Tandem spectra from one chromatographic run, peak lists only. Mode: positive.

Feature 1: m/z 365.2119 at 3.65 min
abundant [>33%]: 157.098	185.165	213.160 | less abundant [8-33%]: 129.102	130.087	141.102	147.113	185.092	186.168	262.140	284.123	300.191	356.205	365.211

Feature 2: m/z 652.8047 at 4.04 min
abundant [>33%]: 652.802 | less abundant [8-33%]: 129.102	226.118	244.126	258.149 | low abundance [<8%]: 147.111	209.094	276.151	332.121	355.163	389.224	466.718	544.199	649.822

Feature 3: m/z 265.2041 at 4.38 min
abundant [>33%]: 244.181	265.204 | less abundant [8-33%]: 198.156	235.174 | low abundance [<8%]: 107.087	120.079	121.101	205.165	206.171	207.163	213.163	214.170	245.188	256.198

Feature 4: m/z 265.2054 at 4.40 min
abundant [>33%]: 244.181	265.205 | less abundant [8-33%]: 198.157	235.175 | low abundance [<8%]: 206.172	207.162	214.168	245.183	256.198

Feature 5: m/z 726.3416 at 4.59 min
abundant [>33%]: 726.342 | less abundant [8-33%]: 129.104	244.131	294.182	724.362 | low abundance [<8%]: 226.120	241.138	544.201	601.816

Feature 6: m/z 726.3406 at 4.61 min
abundant [>33%]: 129.102	726.341 | less abundant [8-33%]: 213.086	226.117	240.133	244.132	294.181	544.208 | low abundance [<8%]: 209.088	258.150	295.174	470.229	516.202	724.354

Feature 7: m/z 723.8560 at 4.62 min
abundant [>33%]: 129.102	226.119	240.134	244.129	294.184	721.347 | less abundant [8-33%]: 665.343

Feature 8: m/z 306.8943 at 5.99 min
abundant [>33%]: 148.111

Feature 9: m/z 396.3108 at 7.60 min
abundant [>33%]: 396.311 | low abundance [<8%]: 144.104	318.194	337.241

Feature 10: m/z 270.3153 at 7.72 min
abundant [>33%]: 270.316 | less abundant [8-33%]: 158.191

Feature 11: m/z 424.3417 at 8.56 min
abundant [>33%]: 424.342 | less abundant [8-33%]: 363.249 | low abundance [<8%]: 288.919	364.252	365.267

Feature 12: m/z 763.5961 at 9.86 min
abundant [>33%]: 184.074 | less abundant [8-33%]: 185.075	759.574	760.580	761.586 | low abundance [<8%]: 125.002

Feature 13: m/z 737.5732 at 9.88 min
abundant [>33%]: 184.074	734.566 | less abundant [8-33%]: 185.077	733.558	735.569 | low abundance [<8%]: 124.998	186.077

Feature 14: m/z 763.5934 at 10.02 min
abundant [>33%]: 184.073 | less abundant [8-33%]: 185.076	759.574	760.578	761.584 | low abundance [<8%]: 125.000	186.077

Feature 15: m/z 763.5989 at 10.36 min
abundant [>33%]: 184.074 | less abundant [8-33%]: 185.077	759.576	760.580	761.591

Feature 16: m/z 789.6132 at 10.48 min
abundant [>33%]: 184.074 | less abundant [8-33%]: 786.597	787.601 | low abundance [<8%]: 125.001	146.982	185.076	785.585	789.622

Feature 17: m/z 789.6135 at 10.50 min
abundant [>33%]: 184.074 | less abundant [8-33%]: 185.077	786.599	787.597 | low abundance [<8%]: 186.081	785.593	789.617

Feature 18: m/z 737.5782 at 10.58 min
abundant [>33%]: 184.075	734.569 | less abundant [8-33%]: 185.077	733.563	735.574

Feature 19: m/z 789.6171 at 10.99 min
abundant [>33%]: 184.074 | less abundant [8-33%]: 185.078	785.588	786.600	787.601 | low abundance [<8%]: 789.620

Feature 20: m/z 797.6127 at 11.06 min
abundant [>33%]: 184.074 | less abundant [8-33%]: 185.076	793.588	794.601	797.604 | low abundance [<8%]: 146.982	784.590	795.609

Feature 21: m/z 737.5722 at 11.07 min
abundant [>33%]: 184.073 | less abundant [8-33%]: 185.075	186.078	733.552	734.564	735.572

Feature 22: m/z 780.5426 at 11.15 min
abundant [>33%]: 184.073	780.547 | less abundant [8-33%]: 146.980 | low abundance [<8%]: 124.999	597.477

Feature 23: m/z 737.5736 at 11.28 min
abundant [>33%]: 184.073	734.565 | less abundant [8-33%]: 185.075	733.553	735.570 | low abundance [<8%]: 124.999	361.266

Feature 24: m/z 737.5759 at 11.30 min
abundant [>33%]: 184.073	734.566 | less abundant [8-33%]: 185.077	733.555	735.567 | low abundance [<8%]: 186.082

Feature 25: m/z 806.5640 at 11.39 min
abundant [>33%]: 146.981	184.072	806.561 | less abundant [8-33%]: 601.519	623.491	624.504 | low abundance [<8%]: 185.076	263.235	602.514	605.544	621.492	625.506	747.484	804.536

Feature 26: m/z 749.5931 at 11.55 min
abundant [>33%]: 184.074 | less abundant [8-33%]: 185.077	389.304	390.298	745.599	746.605	747.594	749.598 | low abundance [<8%]: 279.269	570.531	611.545

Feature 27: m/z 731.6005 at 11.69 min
abundant [>33%]: 184.073 | less abundant [8-33%]: 731.601 | low abundance [<8%]: 185.076

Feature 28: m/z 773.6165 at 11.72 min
abundant [>33%]: 184.073 | less abundant [8-33%]: 185.078	732.589	769.593	770.596 | low abundance [<8%]: 186.076	771.592

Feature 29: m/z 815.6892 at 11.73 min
abundant [>33%]: 184.075 | less abundant [8-33%]: 185.078	811.596	812.613	813.629 | low abundance [<8%]: 125.000	815.698

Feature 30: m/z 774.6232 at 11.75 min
abundant [>33%]: 184.074 | less abundant [8-33%]: 185.076	770.609	771.612	772.598 | low abundance [<8%]: 146.986	186.080	742.530

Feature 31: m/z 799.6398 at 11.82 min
abundant [>33%]: 184.075 | less abundant [8-33%]: 185.077	795.617	796.612	797.626 | low abundance [<8%]: 125.003	186.079	195.000	799.637

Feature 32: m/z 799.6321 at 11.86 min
abundant [>33%]: 184.074	795.609 | less abundant [8-33%]: 185.076	186.078	796.599	797.612 | low abundance [<8%]: 125.000	146.982	744.577

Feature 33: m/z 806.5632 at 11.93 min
abundant [>33%]: 184.073 | less abundant [8-33%]: 146.981	806.561 | low abundance [<8%]: 185.079	624.502

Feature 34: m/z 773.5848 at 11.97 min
abundant [>33%]: 184.073 | less abundant [8-33%]: 185.076	769.587	770.595 | low abundance [<8%]: 186.076	771.592	773.588

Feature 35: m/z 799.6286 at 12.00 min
abundant [>33%]: 184.073 | less abundant [8-33%]: 124.999	185.076	186.078	795.604	796.607	797.606 | low abundance [<8%]: 195.003

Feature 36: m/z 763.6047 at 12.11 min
abundant [>33%]: 184.075 | less abundant [8-33%]: 760.581 | low abundance [<8%]: 124.999	185.076	759.574	761.591	763.608

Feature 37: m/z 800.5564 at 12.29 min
abundant [>33%]: 184.075 | less abundant [8-33%]: 125.002	796.616	797.624	798.621 | low abundance [<8%]: 185.075	186.078	195.003	797.541	800.545

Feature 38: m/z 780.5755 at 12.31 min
abundant [>33%]: 184.073 | less abundant [8-33%]: 778.526	780.573 | low abundance [<8%]: 54.059	54.079	125.001	185.075	387.293	778.570

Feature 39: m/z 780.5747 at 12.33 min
abundant [>33%]: 184.072 | less abundant [8-33%]: 778.532	780.579 | low abundance [<8%]: 124.999	146.979	185.078	776.530

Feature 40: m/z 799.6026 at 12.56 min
abundant [>33%]: 184.074 | less abundant [8-33%]: 185.078	795.602	796.617	797.619 | low abundance [<8%]: 124.996	186.082	796.496

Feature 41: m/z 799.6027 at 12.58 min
abundant [>33%]: 184.074 | less abundant [8-33%]: 185.075	795.609	796.620	797.620 | low abundance [<8%]: 124.998	195.003

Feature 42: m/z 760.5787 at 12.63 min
abundant [>33%]: 184.073 | less abundant [8-33%]: 760.577 | low abundance [<8%]: 124.999	185.074

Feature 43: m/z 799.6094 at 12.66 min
abundant [>33%]: 184.073	796.614 | less abundant [8-33%]: 185.077	795.603	797.617 | low abundance [<8%]: 98.990	125.001

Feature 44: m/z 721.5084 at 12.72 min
abundant [>33%]: 184.074 | less abundant [8-33%]: 185.081	718.575	719.582 | low abundance [<8%]: 721.508

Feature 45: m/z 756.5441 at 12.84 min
abundant [>33%]: 184.072 | less abundant [8-33%]: 146.981	754.531	756.544

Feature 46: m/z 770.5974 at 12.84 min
abundant [>33%]: 184.073 | less abundant [8-33%]: 185.076	768.577	770.598 | low abundance [<8%]: 195.003	627.521

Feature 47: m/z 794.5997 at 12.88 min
abundant [>33%]: 184.073 | less abundant [8-33%]: 794.599 | low abundance [<8%]: 146.982	185.076	605.546

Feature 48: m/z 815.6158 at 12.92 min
abundant [>33%]: 184.072 | less abundant [8-33%]: 185.075	186.075	811.594	812.599	813.607 | low abundance [<8%]: 626.514	629.560

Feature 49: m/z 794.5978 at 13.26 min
abundant [>33%]: 184.073	339.286 | less abundant [8-33%]: 340.291	602.515	794.599 | low abundance [<8%]: 125.000	185.071	195.003	341.294	459.259	601.518	603.541	605.561	606.536

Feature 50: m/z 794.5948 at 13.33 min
abundant [>33%]: 184.071	339.284 | less abundant [8-33%]: 195.001	340.286	734.565	794.594 | low abundance [<8%]: 149.129	185.076	265.252	341.306	602.512	603.521	605.533	606.551

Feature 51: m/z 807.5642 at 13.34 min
abundant [>33%]: 184.071

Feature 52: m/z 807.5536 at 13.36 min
abundant [>33%]: 184.072 | low abundance [<8%]: 124.998	185.075

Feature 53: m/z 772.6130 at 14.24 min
abundant [>33%]: 184.073 | less abundant [8-33%]: 146.982	195.005	756.551	770.602	772.614 | low abundance [<8%]: 124.998	185.076	757.547	758.553	760.578	768.591	769.593	770.516

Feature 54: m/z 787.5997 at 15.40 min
abundant [>33%]: 184.074 | less abundant [8-33%]: 185.078	783.555	787.603 | low abundance [<8%]: 164.008	784.469	784.564	785.574

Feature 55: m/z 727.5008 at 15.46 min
abundant [>33%]: 184.073 | less abundant [8-33%]: 125.001

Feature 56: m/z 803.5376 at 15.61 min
abundant [>33%]: 184.074 | low abundance [<8%]: 125.002

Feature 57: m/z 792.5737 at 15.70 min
abundant [>33%]: 184.075 | less abundant [8-33%]: 185.076	542.497	603.540	606.568	789.613	790.558 | low abundance [<8%]: 604.539	605.549	651.539	652.544	734.566	788.533

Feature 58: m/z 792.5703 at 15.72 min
abundant [>33%]: 184.076 | less abundant [8-33%]: 185.077	603.539	788.619	789.623 | low abundance [<8%]: 124.999	186.083	605.549	651.535	725.552	734.578	790.548	792.571

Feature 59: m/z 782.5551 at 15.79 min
abundant [>33%]: 184.071	782.557 | less abundant [8-33%]: 124.997	146.980	185.072	780.541 | low abundance [<8%]: 600.486

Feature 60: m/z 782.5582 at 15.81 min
abundant [>33%]: 184.072 | less abundant [8-33%]: 780.544	782.556 | low abundance [<8%]: 146.982	185.075

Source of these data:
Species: Homo sapiens
Acquired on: maXis
This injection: material: lung tissue; clinical group: cystic fibrosis; extract: ethyl acetate:methanol:water 2:2:1
Data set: Cystic Fibrosis Human lung tissue
